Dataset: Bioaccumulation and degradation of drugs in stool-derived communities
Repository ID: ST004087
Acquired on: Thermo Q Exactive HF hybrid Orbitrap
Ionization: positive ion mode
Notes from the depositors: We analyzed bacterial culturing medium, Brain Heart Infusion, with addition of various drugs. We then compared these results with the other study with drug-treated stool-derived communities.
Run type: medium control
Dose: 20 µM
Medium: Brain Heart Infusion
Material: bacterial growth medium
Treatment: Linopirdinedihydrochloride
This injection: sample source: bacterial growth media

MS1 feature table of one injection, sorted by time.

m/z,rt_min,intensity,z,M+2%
547.2903,2.90,8.0e5,-,-
225.1234,2.90,7.9e5,-,-
275.1352,2.90,7.5e5,-,-
489.2305,2.90,7.4e5,-,-
764.3647,2.90,7.3e5,-,-
187.0713,2.90,7.2e5,-,-
522.2662,2.90,7.1e5,-,-
548.2934,2.90,6.4e5,-,-
700.3259,2.90,5.8e5,-,-
474.2672,2.90,5.3e5,-,-
621.8185,2.90,5.3e5,-,-
370.1723,2.90,5.1e5,-,-
460.2522,2.90,4.5e5,-,-
323.1448,2.90,4.3e5,-,-
449.1880,2.90,4.2e5,-,-
402.1984,2.90,4.0e5,-,-
365.1825,2.90,3.8e5,-,-
401.1782,2.90,3.7e5,-,-
413.2140,2.90,3.5e5,-,-
116.0345,2.90,4.5e6,-,-
328.1062,2.90,3.7e6,-,-
163.0714,2.90,3.1e6,-,-
373.1718,2.90,2.8e6,-,-
74.0241,2.90,2.1e6,-,-
201.0870,2.90,1.5e6,-,-
631.2754,2.90,1.5e6,1,-
545.2562,2.90,8.8e5,-,-
485.7719,2.90,7.2e5,2,-
406.1820,2.90,6.9e5,-,-
368.6979,2.90,6.8e5,2,-
264.1080,2.90,5.7e5,-,-
263.6347,2.90,5.6e5,-,-
523.2249,2.90,5.5e5,-,-
581.8144,2.90,5.3e5,-,-
304.6518,2.90,5.1e5,-,-
383.1663,2.90,4.6e5,-,-
240.0971,2.90,4.4e5,-,-
306.6895,2.90,4.4e5,-,-
556.8006,2.90,4.1e5,-,-
70.0293,2.90,3.7e5,-,-
